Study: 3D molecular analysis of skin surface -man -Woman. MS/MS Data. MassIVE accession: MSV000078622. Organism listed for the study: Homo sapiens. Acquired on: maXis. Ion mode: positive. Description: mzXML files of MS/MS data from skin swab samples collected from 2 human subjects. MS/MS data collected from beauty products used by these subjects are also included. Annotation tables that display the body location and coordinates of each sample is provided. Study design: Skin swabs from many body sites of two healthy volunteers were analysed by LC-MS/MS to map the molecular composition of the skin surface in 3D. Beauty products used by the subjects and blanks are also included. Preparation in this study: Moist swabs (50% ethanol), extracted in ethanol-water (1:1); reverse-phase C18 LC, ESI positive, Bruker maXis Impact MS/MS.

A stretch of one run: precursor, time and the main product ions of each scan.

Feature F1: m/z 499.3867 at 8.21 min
#m/e,abundance
114.9695,67
127.1084,87
142.9372,73
158.9630,53
171.0635,53
206.2415,72
226.9534,57
245.1083,70
250.9998,60
254.7905,48
267.1455,67
289.2134,75
294.9364,38
305.0197,68
308.9661,47
402.7644,28
407.3416,55
411.6862,62
423.2399,73
461.2503,68
483.3673,57
494.6002,48
495.8343,78
496.3131,87
496.3574,100
496.8241,63
497.3381,42
497.3741,60
497.5605,67

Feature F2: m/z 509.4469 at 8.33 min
#m/e,abundance
146.8238,36
159.1161,61
163.1445,51
182.0876,40
197.1068,34
306.8852,48
315.1947,42
351.9577,35
353.2804,41
353.3076,40
367.2115,34
381.2965,35
406.8720,41
418.7980,35
424.2927,36
452.0323,55
457.9785,39
466.2551,34
473.8432,44
502.0044,35
502.3299,63
506.3492,34
506.3784,38
507.3260,100
507.3726,53
507.6589,56
507.8077,54

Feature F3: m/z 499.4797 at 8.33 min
#m/e,abundance
124.9929,30
139.0437,25
145.0954,28
171.0713,30
187.0968,36
195.1173,22
226.9477,53
227.9496,21
241.1311,26
298.9584,20
309.9778,26
320.8686,30
343.9151,22
362.9299,24
364.8855,24
373.2529,25
409.2756,20
419.3638,40
420.3876,21
421.3836,22
430.9005,19
430.9335,21
442.6561,17
458.9584,25
463.2781,24
472.2506,28
479.9719,66
480.2989,100
480.3711,18
481.2481,25
489.1151,18
495.8401,24
496.3490,30
496.5847,26
497.1923,18
497.3317,22

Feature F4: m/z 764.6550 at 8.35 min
#m/e,abundance
226.9484,35
230.1452,18
278.0152,23
306.9269,19
353.3051,43
430.9251,20
461.3014,18
503.3291,19
639.3672,18
686.9561,18
687.4529,18
692.1970,18
695.9293,21
698.4617,23
708.4691,58
708.9814,23
709.4795,21
719.4356,18
726.0579,28
730.4648,38
730.9836,100
731.4705,21
734.2949,26
738.6255,28
740.1025,18
742.2693,28
742.4374,27
746.2809,22
749.5240,21
750.2269,27
760.9645,23
761.4245,30
761.4813,23
761.5892,19
762.4600,22
762.7703,21

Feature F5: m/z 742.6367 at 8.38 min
#m/e,abundance
151.0390,18
221.1135,18
281.1358,17
318.1404,17
365.1400,18
381.2941,38
417.2356,24
432.2436,18
478.3625,20
547.4447,22
626.7662,22
664.4279,18
664.9314,34
665.4069,21
672.4233,35
672.9440,19
673.4173,24
675.4119,19
675.4584,22
695.4069,18
702.8435,20
705.5839,25
706.9535,24
708.3350,19
708.4590,54
708.9641,100
709.4639,27
709.9475,18
720.4551,18
720.7115,19
726.2508,21
738.5497,20
739.4816,27
739.6694,18
740.3947,19
740.9200,21

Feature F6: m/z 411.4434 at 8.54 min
#m/e,abundance
165.0151,67
196.0966,67
196.9753,73
204.7837,62
214.1772,69
223.8705,46
226.9385,94
250.1680,42
254.7589,60
257.8100,58
273.0542,75
300.3150,81
302.2629,67
335.9285,50
338.3873,35
345.1593,63
358.1924,94
367.9244,75
370.2064,48
370.7886,85
373.0103,87
386.8321,100
409.2429,63
409.7502,65

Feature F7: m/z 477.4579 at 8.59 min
#m/e,abundance
107.9707,63
139.1467,47
188.0943,67
217.0876,54
243.9423,41
254.1363,96
270.9758,79
276.1521,61
298.9619,41
310.1881,47
314.2488,45
318.8616,45
340.1984,48
340.6793,54
341.3360,100
351.2062,55
352.6973,48
371.1034,49
376.3848,60
377.2036,44
380.2627,53
406.9443,42
412.3286,42
437.2515,45
466.8710,60
467.3477,46
474.2886,46
474.8054,45
475.3414,60

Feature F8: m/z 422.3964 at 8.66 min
#m/e,abundance
109.0981,58
177.1090,85
216.9200,87
231.1087,85
259.1982,70
263.1566,60
268.7442,52
270.9799,58
281.8365,58
296.1810,100
298.7101,53
327.2651,42
347.1729,80
356.2404,63
381.2946,42
389.1716,73
404.8148,55
413.8320,55
420.2848,42
420.3378,75

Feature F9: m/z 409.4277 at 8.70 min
#m/e,abundance
105.0061,68
157.7990,100
226.9483,66
270.9785,89
280.1266,91
280.2632,93
313.9567,84
319.9183,73
321.9323,73
324.3538,89
327.3205,68
328.1706,66
328.9713,34
329.2348,59
334.3669,98
379.7166,57
395.3643,61
405.3652,82
406.9531,61
407.1705,70
407.2382,80
407.3148,89

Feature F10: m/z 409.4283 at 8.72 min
#m/e,abundance
158.9683,73
228.0130,47
270.9747,82
271.8327,33
271.9738,37
294.8885,61
303.3712,82
325.9675,63
328.1265,53
337.2205,59
344.9156,73
367.2076,100
378.7585,98
394.8966,51
406.3904,45
407.3094,80

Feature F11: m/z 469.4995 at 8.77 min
#m/e,abundance
95.9241,85
177.8837,44
242.2854,81
265.9668,57
268.9606,65
273.2392,56
273.9468,78
284.3283,70
307.1054,100
336.9368,59
359.7656,74
361.9314,61
367.8874,46
385.2343,59
403.8841,39
406.2509,87
414.2223,67
429.7373,76
436.1794,70
440.1654,65
445.3234,68
463.9645,39
466.8190,89
467.2017,74
467.3452,56
467.3781,74

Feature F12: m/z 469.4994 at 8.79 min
#m/e,abundance
99.8533,83
134.0496,55
150.9758,48
168.0739,45
197.1519,40
222.9761,43
243.1162,52
252.8795,75
259.0776,67
264.9230,42
265.8728,58
271.1613,50
303.8781,55
312.6993,53
357.9263,73
366.2064,45
408.2908,88
435.4111,58
435.7932,60
458.3969,82
463.4719,38
466.2905,88
466.8062,70
467.1717,78
467.2046,77
467.2541,40
467.2742,72
467.2804,100

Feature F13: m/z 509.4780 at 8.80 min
#m/e,abundance
175.9544,21
181.1227,20
184.8857,28
207.9515,25
209.1180,29
217.0939,19
226.9542,49
235.2352,16
254.1118,17
260.2992,15
317.1059,21
334.2432,21
373.2652,21
381.2923,21
442.8622,19
443.1763,14
443.9180,17
495.4026,16
507.3300,100
507.4143,17
507.8088,23

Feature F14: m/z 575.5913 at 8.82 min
#m/e,abundance
92.8599,22
113.1356,26
125.1329,25
127.1441,20
145.1863,20
155.1790,24
187.0945,100
197.2278,23
198.2199,21
214.2209,27
218.9205,26
263.9482,24
265.9595,22
296.1915,23
300.9982,21
303.1762,20
313.3100,56
314.3089,26
346.7914,29
383.8714,22
385.8973,20
386.2336,26
415.9723,21
430.9041,23
433.1208,22
436.9306,21
442.8900,22
527.9104,26
540.3632,28
545.2725,34
552.0257,26
568.6279,31
570.5036,27
573.0348,30
573.4071,87
573.7924,24

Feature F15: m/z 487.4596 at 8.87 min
#m/e,abundance
126.0742,24
175.9964,30
183.9667,42
209.1552,30
218.1033,37
226.9612,68
227.9563,27
239.1487,29
240.9243,31
256.2475,34
264.7090,48
275.0212,42
281.9409,31
300.2709,38
347.1295,30
348.9112,41
353.2807,43
359.1956,42
365.7263,27
381.2802,35
392.7411,38
420.9430,24
447.4207,38
464.2984,39
481.1612,23
485.2360,37
485.2746,37
485.2907,39
485.3559,100
485.4393,35
485.7988,36

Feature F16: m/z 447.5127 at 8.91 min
#m/e,abundance
111.1152,15
117.0945,17
127.1496,45
133.0812,17
141.1599,51
141.1795,17
144.8486,18
155.1801,18
175.1289,16
197.2261,95
198.0045,17
198.2257,15
199.2318,16
226.9529,15
243.0257,19
243.9416,46
245.0025,19
255.2713,28
256.2716,35
282.7664,23
308.8822,21
309.2215,22
309.9952,13
313.3088,100
314.2975,21
316.2766,13
371.3476,34
381.2867,19
381.3285,20
382.3023,16
382.3452,17
383.2756,15
388.9447,20
389.3565,19
445.2511,17
445.7803,22

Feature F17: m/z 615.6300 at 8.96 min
#m/e,abundance
89.0575,49
107.0836,55
184.8882,34
223.1007,45
226.8971,35
226.9549,43
267.9042,43
273.9532,40
306.8995,38
363.9174,34
389.2436,37
412.3936,40
413.3640,42
420.8778,49
439.1930,46
441.6985,35
443.3099,34
448.9289,44
504.9160,39
515.3104,48
544.8650,40
549.2582,45
560.3893,47
568.8618,41
576.9008,35
582.0642,40
582.3856,76
582.4464,100
582.8902,94
582.9724,61
583.4797,43
601.3513,38
612.4833,47
612.9709,41
613.3395,48
613.4747,37

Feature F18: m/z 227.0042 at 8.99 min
#m/e,abundance
87.8934,61
90.9812,61
97.0636,56
107.9647,70
126.9629,44
131.0852,55
132.8727,50
134.1049,58
147.0918,77
158.9675,100
159.0486,14
184.1181,62
185.1088,70
188.1219,24
188.9853,55
198.1141,70
208.1753,61
223.2049,77

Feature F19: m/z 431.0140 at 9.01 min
#m/e,abundance
92.9543,14
116.0434,15
158.9600,20
163.8472,16
175.1505,6
187.9257,15
222.0414,17
226.9503,100
252.8639,10
291.0818,16
311.2852,14
341.3269,11
346.4261,7
356.2008,7
362.9227,15
363.9332,14
384.9107,11
411.3404,10
428.3067,14
428.4065,8
429.2389,10
429.2842,16
429.3130,25
429.3749,11

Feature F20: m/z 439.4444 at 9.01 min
#m/e,abundance
124.8932,16
134.9959,19
153.0194,25
175.0057,29
177.0437,20
218.9126,19
222.7594,6
226.9574,23
243.9330,23
251.8177,26
276.0688,20
344.2372,17
353.8651,16
386.2391,18
396.3147,21
415.7306,8
437.2364,100

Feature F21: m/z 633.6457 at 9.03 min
#m/e,abundance
106.9436,28
111.0419,27
117.1065,32
128.9524,24
141.1655,26
142.1696,30
148.1215,23
184.8827,25
187.0950,57
188.0966,28
198.2371,24
213.2178,25
226.9497,82
227.9502,30
237.9870,24
245.1304,26
255.2666,76
256.2811,35
260.9349,29
263.1187,24
294.9356,29
303.1751,37
313.3118,40
314.2984,24
315.3293,24
362.9287,100
363.9228,41
430.9159,93
463.3899,24
471.3478,24
518.9663,25
592.0627,44
598.9187,29
604.3218,38
612.0499,32
631.3934,27

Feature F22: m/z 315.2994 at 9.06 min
#m/e,abundance
133.0699,60
156.1286,82
180.9860,73
218.9387,78
232.0602,100
240.0388,56
243.8890,56
245.0868,25
246.1190,53
247.0063,69
247.9328,45
259.9074,45
282.7935,47
313.1284,71
313.1935,84

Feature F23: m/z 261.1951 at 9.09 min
#m/e,abundance
133.9850,32
164.1756,38
179.9702,28
216.9558,26
251.1387,17
259.0772,100
259.1080,62

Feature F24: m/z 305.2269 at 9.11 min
#m/e,abundance
92.0756,35
165.0384,22
236.9811,57
237.9807,42
260.8802,42
303.1084,100
303.1388,52
303.2467,15
305.2284,39

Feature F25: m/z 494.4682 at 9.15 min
#m/e,abundance
123.0457,74
137.1011,36
159.0916,51
184.8887,51
185.2081,41
188.8216,65
198.9528,66
200.9504,38
217.0972,53
224.8761,39
226.9514,62
226.9727,58
256.8570,66
271.8700,54
287.0867,53
314.9982,51
315.1148,39
327.1951,81
362.9250,100
427.3286,59
430.8940,39
437.2407,53
450.0480,36
454.7923,50
456.1342,43
469.9032,42
483.8770,41
492.8293,35

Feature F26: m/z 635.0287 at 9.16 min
#m/e,abundance
158.9659,77
209.0523,30
213.0674,32
222.1305,34
226.9475,38
226.9620,37
252.8831,31
270.9685,34
295.9431,30
362.9279,100
363.0080,38
363.9184,52
381.3047,38
395.3607,30
430.9146,94
431.9252,32
495.8598,40
496.8971,40
502.8717,30
553.2962,36
563.9905,34
568.8871,43
587.0546,35
598.4240,30
598.5214,29
609.2393,43
612.7953,54
631.4279,32
632.3358,44
632.4124,55
632.4858,32
633.1315,29
633.3569,37
633.4185,52
633.4305,85
633.4526,98

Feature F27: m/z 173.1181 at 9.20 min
#m/e,abundance
118.9871,56
130.0322,62
144.0856,70
145.8704,56
158.9704,80
159.1310,92
161.9571,100

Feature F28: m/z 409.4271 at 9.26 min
#m/e,abundance
88.9173,12
135.0258,50
196.1732,15
203.2171,55
210.2611,32
216.9588,29
243.1368,29
265.9224,27
271.0285,100
281.0721,36
285.1167,25
293.1799,27
341.1068,44
345.9346,44
349.2253,33
362.1195,40
374.3076,37
376.7563,29
407.2047,35
407.2715,64

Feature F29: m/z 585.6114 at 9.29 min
#m/e,abundance
134.9957,7
138.1487,9
226.9540,8
285.2145,9
310.9765,8
311.9254,8
313.0052,9
315.0067,11
316.0045,9
317.9246,7
330.2100,7
362.9248,14
378.8869,7
379.9082,12
380.9495,9
393.3289,9
395.3322,7
430.9262,8
430.9690,10
467.9456,8
503.0666,9
509.4085,17
510.4149,18
517.4037,7
546.1987,7
555.8061,7
567.4620,12
581.4978,9
582.4465,90
582.9509,100
583.4460,36
583.8041,12
583.9554,40

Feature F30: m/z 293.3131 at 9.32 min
#m/e,abundance
107.0362,21
144.1264,18
153.9853,17
158.9626,44
160.1327,100
162.1347,20
170.9621,19
219.2036,23
226.9495,16
249.1717,17
270.0479,18
273.2213,14
291.1456,12

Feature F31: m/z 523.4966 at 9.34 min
#m/e,abundance
184.8854,100
236.1273,42
252.8823,46
267.1262,49
299.1994,53
324.0058,46
349.2308,54
362.9272,48
385.1519,41
394.8812,44
396.7893,40
453.9256,43
456.8402,38
478.9421,60
508.4315,49
514.8405,43
520.3950,42
521.3870,94
521.4758,47
521.8576,88

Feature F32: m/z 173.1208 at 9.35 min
#m/e,abundance
89.0818,81
119.0589,93
123.0077,100
148.9727,98
150.9756,93
161.0799,79

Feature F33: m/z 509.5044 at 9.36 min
#m/e,abundance
224.7767,33
226.9537,26
236.9809,33
238.9088,37
265.2658,40
270.2276,31
270.9747,31
308.8891,27
327.3593,36
352.3235,28
352.4131,31
358.0609,26
359.8742,36
371.1645,25
371.8241,41
384.0121,35
397.2329,30
418.7653,35
427.7176,36
430.9044,31
439.1422,31
441.8441,26
445.3224,30
449.0799,29
454.7946,25
469.6682,24
483.3760,29
483.7041,31
506.3200,37
506.4812,35
507.1173,23
507.2946,100
507.3060,35
507.4041,28
507.8390,31

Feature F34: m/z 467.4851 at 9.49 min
#m/e,abundance
89.8764,45
135.0007,66
178.8434,45
188.7998,55
202.0576,39
217.7838,60
226.9561,100
231.0830,76
241.9082,27
248.3097,28
265.9566,79
266.9613,42
270.7720,39
294.9377,43
329.1777,52
332.9756,46
351.9816,27
360.9865,36
373.3044,81
401.9520,58
406.3441,54
408.3279,45
420.3893,84
422.2845,48
463.5285,76
464.2399,39
464.7331,78
465.2952,69
465.3633,43
465.7889,61

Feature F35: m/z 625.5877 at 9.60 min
#m/e,abundance
133.0764,51
158.9635,50
226.9478,86
234.1830,51
239.9393,46
287.8879,53
322.9170,49
346.2096,52
352.9095,42
420.8868,48
422.9239,40
461.9633,54
486.8943,46
488.8559,59
489.8404,46
491.0786,49
491.9249,46
498.8983,51
580.8914,50
583.3734,41
596.0424,56
599.0435,78
609.6235,58
610.7097,46
622.3495,44
622.3942,47
622.4551,100
622.5829,53
623.3588,80
623.4682,47
623.4906,44
623.5698,60

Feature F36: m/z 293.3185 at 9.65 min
#m/e,abundance
118.0796,23
125.9179,18
140.1118,27
142.1245,37
156.9750,18
158.9633,58
158.9857,14
160.1321,100
161.1380,26
173.0289,24
184.0882,6
226.9510,35
227.9592,37
239.0132,15
247.1126,11
273.2144,20
274.0189,9
274.2199,14
291.1389,18
291.1627,18

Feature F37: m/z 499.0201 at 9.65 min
#m/e,abundance
138.0084,9
158.9572,22
173.0786,7
226.9482,100
228.2808,5
240.9706,6
250.8744,7
292.9649,7
294.9298,7
294.9674,12
295.0460,4
362.9242,17
367.0822,8
375.1970,4
388.8470,10
406.9606,7
430.9091,7
468.2713,9
496.2974,17
496.3312,7
497.2637,10
497.4166,14

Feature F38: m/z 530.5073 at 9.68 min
#m/e,abundance
133.8259,48
151.1441,48
158.9654,28
175.9460,30
226.9505,100
280.9022,28
282.9502,42
294.8166,31
305.1619,26
311.0047,35
352.0208,29
393.2177,30
393.9835,42
397.0820,30
401.9300,22
406.9679,40
430.9166,35
460.9337,34
496.3005,27
497.3560,21
519.9222,42
527.3072,31
527.4275,88
528.3003,40
528.3896,35
528.4339,30

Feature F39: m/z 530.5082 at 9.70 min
#m/e,abundance
158.9609,55
161.0697,58
164.8722,39
173.0780,67
189.0807,53
214.2706,52
221.8865,39
226.9517,46
247.1217,37
262.9054,37
271.0787,41
287.1429,45
362.9263,47
429.7612,42
457.2081,43
458.8433,48
469.3234,40
486.2545,39
487.3959,49
506.6515,65
519.8863,52
527.3076,100
527.4117,90
527.9475,53
528.4258,81
528.5054,57

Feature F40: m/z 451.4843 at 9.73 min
#m/e,abundance
180.9993,56
186.0126,34
200.8736,81
227.0948,56
265.9859,66
288.1386,44
318.9328,34
367.1393,72
381.3012,100
383.1668,75
385.1831,50
387.2203,19
393.2065,52
403.2001,59
403.2720,70
406.1942,53
411.1215,28
448.2585,69
448.2880,62
449.1141,64
449.2100,53
449.2574,58
449.9325,25
